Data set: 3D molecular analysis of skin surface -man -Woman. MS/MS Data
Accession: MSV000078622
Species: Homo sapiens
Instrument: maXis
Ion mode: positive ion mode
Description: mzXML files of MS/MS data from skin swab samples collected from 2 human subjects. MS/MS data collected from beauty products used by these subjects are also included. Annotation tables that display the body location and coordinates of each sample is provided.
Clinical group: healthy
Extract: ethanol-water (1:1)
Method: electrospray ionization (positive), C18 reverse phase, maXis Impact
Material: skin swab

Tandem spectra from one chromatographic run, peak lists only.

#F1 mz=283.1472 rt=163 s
78.0867 29
103.0709 27
171.1380 29
193.8303 21
221.0902 24
223.1012 21
236.9585 24
247.0894 20
247.2365 20
265.1342 25
267.1506 24
271.1112 24
281.1268 19
283.1491 100

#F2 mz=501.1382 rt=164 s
195.8083 49
221.2026 25
284.1100 96
291.0868 55
297.1317 53
338.1159 55
341.1199 65
374.2091 61
387.2263 100
406.2583 49
411.2198 69
477.2542 57
499.0823 94
499.1357 35

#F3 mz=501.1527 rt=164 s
153.0549 14
153.9718 13
200.1040 16
212.0893 16
253.0664 13
262.2029 18
299.1565 13
326.0305 14
355.1119 16
358.1112 21
365.1284 13
468.1538 13
480.6517 16
501.1600 100

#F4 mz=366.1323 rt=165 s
128.0595 86
176.0945 75
189.0551 59
259.0667 71
273.0745 88
289.0596 100
294.9776 34
296.0931 37
315.0810 51
329.0751 71
330.0326 51
361.3161 32
364.2123 68
366.1375 76

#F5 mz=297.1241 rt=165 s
83.0654 45
171.0989 32
209.1113 27
223.0923 26
233.0804 18
240.2296 24
251.2364 23
257.0588 22
257.0875 35
257.2456 100
257.3078 16
279.0867 57
279.1599 32
295.0426 22

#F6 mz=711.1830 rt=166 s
163.0365 70
205.0465 58
268.0223 45
271.0743 51
273.0803 46
289.0757 100
291.0846 90
309.0746 43
408.1125 44
410.0996 40
423.1662 42
427.0994 58
564.6570 45
580.1443 56

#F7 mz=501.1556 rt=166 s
137.0638 17
141.0750 18
170.0171 16
239.0581 17
281.1412 19
291.0825 15
299.0827 15
299.1516 16
345.0562 21
379.0827 21
385.2107 15
392.9566 15
412.8345 23
501.1546 100

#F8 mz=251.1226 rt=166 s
100.8519 13
129.0724 52
140.0838 42
153.0786 40
170.0249 28
187.0675 26
193.9669 32
226.9670 28
234.1566 31
249.0762 42
249.1453 26
249.1673 35
251.1229 100

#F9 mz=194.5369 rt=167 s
110.0721 78
135.0440 54
138.0652 72
149.0934 100
149.1566 24
179.1044 67
192.1431 80

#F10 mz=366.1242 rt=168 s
199.1133 60
203.0902 71
231.1630 60
240.0374 76
249.0759 62
255.1181 59
281.1376 69
311.1844 71
320.9895 100
333.1083 93
335.2404 62
345.0928 60
359.2557 81
363.6717 72

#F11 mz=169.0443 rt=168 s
98.0532 87
109.1010 74
125.0576 59
125.9841 51
151.0414 41
169.0446 100

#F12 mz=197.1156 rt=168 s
110.0281 28
121.0975 22
125.0564 34
138.0625 30
140.0319 29
163.0744 32
169.0917 25
181.0889 16
195.0006 29
195.0872 100

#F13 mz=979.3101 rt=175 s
216.9663 20
279.0934 21
317.0838 20
328.9596 22
360.0461 18
367.0858 22
441.1360 18
448.1195 20
483.9913 20
501.1603 100
502.1610 62
503.2038 18
567.6470 24
761.1738 21

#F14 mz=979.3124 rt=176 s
275.0811 31
335.0266 30
371.1198 31
430.0984 28
455.0982 29
501.1583 100
501.2097 27
501.3657 28
503.3598 34
561.0696 28
577.1848 30
605.2617 31
635.2089 29
740.8126 34

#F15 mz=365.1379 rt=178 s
91.0542 14
123.0482 16
136.9357 11
161.0173 8
167.0741 11
177.0832 9
196.0167 13
224.0083 16
234.1201 13
261.1011 13
274.8329 12
289.0419 13
304.9978 8
365.1351 100

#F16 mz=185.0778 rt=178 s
95.0882 25
111.0453 58
123.0769 36
139.0422 33
150.9780 25
153.0545 81
159.9632 29
163.1179 32
163.9909 27
167.1049 47
169.1178 34
183.0954 30
185.0815 100

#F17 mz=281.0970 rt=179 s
116.0545 50
141.0584 50
143.0820 46
168.0324 56
171.0489 48
200.0555 49
214.0438 50
215.0496 48
217.0565 49
223.0544 51
248.0625 48
263.0917 100
265.2208 59
266.3176 50

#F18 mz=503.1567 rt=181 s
115.0469 16
181.0651 16
223.1187 22
227.0603 21
246.1325 17
253.0786 18
353.0887 18
370.1230 21
412.3135 29
449.6747 18
469.1387 19
501.1604 100
501.2759 18
503.1618 39

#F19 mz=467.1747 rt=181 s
152.0782 35
157.1041 39
165.0249 36
179.0727 43
180.0782 35
181.0517 32
191.0661 30
205.0496 46
241.1447 59
242.1363 30
251.1241 100
267.1533 31
283.1549 41
449.1811 42

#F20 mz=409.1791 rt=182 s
125.0567 16
151.0393 21
160.1398 20
177.0860 18
180.0863 20
209.0822 18
239.0954 19
262.1444 21
278.1594 23
329.6996 20
386.1064 19
391.1326 19
407.1666 17
409.1774 100

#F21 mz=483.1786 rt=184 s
197.0800 21
205.0782 20
235.0746 21
240.1460 27
241.1402 42
251.1320 30
252.1549 21
253.1333 20
271.0486 21
294.1949 26
301.0864 20
305.0955 21
377.1211 22
483.1840 100

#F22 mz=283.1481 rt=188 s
134.1044 5
139.0729 5
153.0050 6
189.0915 6
191.0688 5
211.1046 5
222.1297 6
227.0753 5
251.0800 5
259.0727 5
265.1437 14
281.0996 5
281.1354 33
283.1518 100

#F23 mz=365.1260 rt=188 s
143.1036 43
153.0887 40
168.0739 75
213.8840 68
247.7746 72
254.0135 60
268.0845 75
273.1069 96
275.1599 94
345.1416 100
346.1000 53
359.7395 89
363.1249 100
363.2020 64

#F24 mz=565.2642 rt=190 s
219.0699 66
265.1431 59
281.1346 57
283.0634 53
298.1645 57
307.1137 60
323.1366 55
337.1458 100
338.1259 69
378.6528 53
387.1451 87
429.0950 83
473.1743 65
547.3632 73

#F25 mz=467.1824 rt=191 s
133.1013 16
183.0658 21
207.0958 16
211.0957 18
239.1166 17
253.1417 18
267.1661 16
307.1393 17
315.1685 17
338.1150 16
445.1823 22
457.8102 17
464.2376 16
467.1863 100

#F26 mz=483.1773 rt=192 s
173.0411 81
179.0728 85
190.0166 85
207.1071 80
223.0949 90
228.2856 92
241.1423 92
277.1213 81
283.1513 92
315.1306 88
321.1472 95
333.1018 97
389.1355 90
437.1646 100

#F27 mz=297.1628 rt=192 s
105.0300 25
149.0613 64
161.0049 22
189.0576 23
202.1105 37
202.8553 24
240.2354 23
245.1201 24
258.0870 32
263.1282 31
279.0774 38
279.1510 43
295.1520 41
297.1658 100

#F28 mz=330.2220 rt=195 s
102.0944 100
131.0544 44
134.0378 38
157.0495 38
186.1463 44
189.0934 42
190.0882 40
205.0528 40
215.0940 41
235.0779 39
279.0767 53
283.1445 47
295.1280 41
320.1122 52

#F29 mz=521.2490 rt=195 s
189.0934 39
190.0690 38
212.0863 45
219.1132 37
220.1063 100
251.0692 38
279.1208 42
297.1831 42
322.1328 53
323.1374 36
400.8205 34
415.8174 36
501.1341 36
519.1458 50

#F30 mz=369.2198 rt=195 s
203.0200 55
209.0681 43
209.1487 45
248.0257 44
278.1166 46
309.1734 43
317.1440 39
320.1675 64
349.1992 66
360.0346 55
367.1109 40
367.1653 100
367.2140 43
369.2235 89

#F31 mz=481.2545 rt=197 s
113.9013 57
123.0483 46
137.0607 69
158.1612 67
178.9636 54
181.0458 72
182.0540 100
183.0687 45
225.1151 81
249.0829 46
267.1576 100
285.1741 52
308.9142 53
377.0014 48

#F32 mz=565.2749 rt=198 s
229.0588 11
251.1179 11
263.1020 10
266.0902 10
267.1443 10
294.7443 11
321.1260 9
323.1492 15
325.1862 10
337.1346 9
397.1974 9
413.9959 11
563.1313 23
565.2820 100

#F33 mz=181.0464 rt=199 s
105.0704 40
110.0322 41
123.0469 38
123.0634 66
123.0833 32
126.0868 33
137.0193 36
140.0483 42
141.9508 40
145.0982 48
147.0105 39
155.0697 32
156.1371 43
181.0495 100

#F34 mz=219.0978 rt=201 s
80.0350 44
110.9719 43
116.1146 56
131.0563 55
137.0568 42
141.0692 47
157.0641 48
175.0707 43
185.0606 100
189.0916 46
199.9542 44
200.9743 64
201.0822 65
217.1035 48

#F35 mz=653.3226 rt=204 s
134.0465 72
181.0460 100
221.1247 59
233.0885 70
288.0880 58
336.1082 59
348.9933 61
365.1572 61
368.1833 58
369.1931 67
416.1933 68
491.1175 65
514.7189 63
609.1487 61

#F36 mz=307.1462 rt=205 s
107.9277 16
108.0249 25
181.0500 28
215.1257 17
219.0612 15
219.1245 17
225.8711 17
251.1634 20
257.0136 22
265.1498 20
289.0962 25
290.1497 18
291.1586 32
307.1484 100

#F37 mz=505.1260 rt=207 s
137.0640 32
191.1451 52
211.1719 29
265.0949 29
283.1543 30
328.1618 29
371.2000 35
375.2373 38
398.1746 32
417.0801 29
458.2581 30
498.6859 30
503.1558 37
505.1303 100

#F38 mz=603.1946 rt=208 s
146.9916 13
192.7922 16
253.2496 13
258.0453 13
265.1440 19
283.2245 13
285.1345 22
335.1445 14
359.1660 12
359.9208 13
551.4412 12
581.2268 17
600.2036 16
603.2025 100

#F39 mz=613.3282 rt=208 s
174.0190 81
197.0632 90
215.0732 76
229.9184 84
233.0952 83
268.1562 72
274.0847 81
283.1475 71
296.1508 100
297.1140 76
365.1908 71
367.1717 78
528.1913 95
608.8064 90

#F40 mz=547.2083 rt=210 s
107.0506 10
177.1149 10
181.0488 17
210.1193 13
214.1079 13
267.1205 11
283.0835 12
289.1366 11
305.1437 14
307.1496 31
437.2555 15
475.1809 13
500.2598 10
547.2161 100

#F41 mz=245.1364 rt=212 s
97.0625 32
123.0747 32
125.0956 71
139.0751 37
139.1104 32
153.0935 32
159.0037 35
171.0986 58
171.8779 36
191.1045 32
205.0838 31
216.1194 43
227.1261 58
245.1351 100

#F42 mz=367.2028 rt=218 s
110.0575 21
147.0663 21
163.0823 25
176.8661 22
191.1347 23
195.1371 21
215.1373 24
235.0743 22
310.1043 27
327.8153 21
349.1873 23
365.1396 88
365.1915 100
367.2077 96

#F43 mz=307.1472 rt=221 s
105.0747 12
109.0637 7
117.0709 7
146.8273 8
151.0807 7
175.0180 7
183.0710 7
213.1305 10
277.1606 7
281.0778 7
291.8096 7
305.1352 24
305.1715 8
307.1518 100

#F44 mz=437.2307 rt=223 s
107.0466 50
127.0790 73
211.0927 50
223.0560 49
275.0892 70
296.1505 53
305.1438 91
327.3146 49
341.1594 48
394.1017 49
402.2753 49
435.1833 63
435.2100 100
435.2768 80

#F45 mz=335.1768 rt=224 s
127.0387 83
178.9900 92
225.1469 91
232.0448 96
241.0411 79
241.1214 77
249.1423 87
257.0837 100
279.0894 81
279.1226 85
289.1401 94
297.0795 83
297.1344 89
333.1669 92

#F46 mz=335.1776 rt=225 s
145.0697 14
153.0885 19
165.0887 19
181.0542 16
225.1118 19
232.1083 17
232.9794 16
242.1020 17
247.1043 15
251.1284 17
267.1172 17
317.7814 18
333.1708 14
335.1820 100

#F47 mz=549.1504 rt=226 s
121.9883 14
155.1366 16
161.0600 16
188.0459 14
189.1255 17
223.1122 18
298.1640 16
311.1808 17
321.1642 16
349.4248 17
427.0642 16
439.1674 16
547.2654 15
549.1552 100

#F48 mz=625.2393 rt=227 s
129.0700 18
181.0494 100
184.0605 20
199.0631 43
223.1003 19
265.1444 39
266.1378 24
343.1016 41
437.2494 18
454.0908 18
473.2299 20
535.1703 20
590.3057 18
623.3061 18

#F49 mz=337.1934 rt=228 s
139.0774 21
151.0415 20
153.0959 23
155.1021 17
209.1078 17
211.1245 22
230.0695 22
251.1032 23
257.0644 20
302.7494 19
319.2018 18
322.7753 18
335.1836 26
337.1979 100

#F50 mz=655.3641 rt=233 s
181.0490 16
220.1466 15
327.1405 17
327.2032 15
333.2105 15
347.1225 15
371.1920 14
469.0791 16
578.2026 15
579.1698 18
648.9963 15
652.8421 16
653.3642 18
655.3636 100

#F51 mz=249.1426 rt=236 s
125.0587 15
145.0960 17
171.0984 13
174.1133 11
176.0833 20
203.1414 12
210.9943 13
217.2002 11
221.0006 14
225.9695 16
233.2255 16
247.0885 12
247.1370 11
249.1451 100

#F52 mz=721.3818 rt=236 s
335.1810 58
405.2127 54
452.2227 45
489.1526 47
534.1215 56
561.2519 53
576.0312 50
643.7987 50
671.6934 48
706.2282 45
710.4023 64
718.9190 96
719.4164 100
719.4266 50

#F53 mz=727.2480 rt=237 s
149.0569 27
169.1073 24
173.0984 28
265.1333 25
344.1951 31
374.2425 30
389.2486 28
461.2787 40
477.8353 34
523.6944 25
550.3331 40
699.9585 28
711.2089 34
725.2405 100

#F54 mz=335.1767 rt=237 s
97.0703 38
107.0856 46
178.0139 45
179.0112 50
181.0595 47
230.1444 42
255.1373 42
289.1364 41
302.1747 44
317.1713 40
323.7449 44
325.6960 41
333.1705 100
333.2162 52

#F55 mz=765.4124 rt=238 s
181.0542 19
275.1167 27
327.0446 19
393.2289 37
405.1425 19
425.2528 23
570.1851 20
602.7069 21
669.9926 20
762.9378 33
763.3922 36
763.4465 75
763.6574 20
765.4177 100

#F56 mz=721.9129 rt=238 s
233.1040 51
287.1399 45
317.1219 47
335.1692 56
407.2103 66
466.0275 65
583.0703 44
585.6395 49
618.6623 50
625.5627 55
643.1477 64
661.2938 46
718.7185 43
721.9168 100

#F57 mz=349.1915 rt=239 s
123.0459 86
127.0768 100
145.0985 90
187.0376 80
217.0830 88
224.0410 86
236.1711 86
264.8418 86
277.2170 92
278.1822 82
309.3827 82
333.2104 92
347.1465 92
347.1755 84

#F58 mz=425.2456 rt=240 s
111.0809 60
172.1231 40
219.1082 39
223.1422 40
261.1171 40
276.9388 46
313.2632 47
377.1863 39
392.3375 40
408.1246 44
409.2681 40
423.2009 58
423.2458 78
425.2479 100

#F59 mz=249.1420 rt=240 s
119.8371 49
135.0532 48
138.9459 54
174.9837 47
177.1016 46
188.0242 43
196.0667 55
205.0179 42
207.1752 44
220.0873 59
229.0979 48
231.1994 50
234.9551 44
247.1276 100

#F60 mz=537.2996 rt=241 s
175.1101 40
197.0126 43
309.2031 41
311.1867 40
327.1920 40
357.1013 43
366.2041 41
386.9430 43
431.1338 40
437.2594 45
478.1617 52
530.7596 47
535.2895 86
537.3012 100
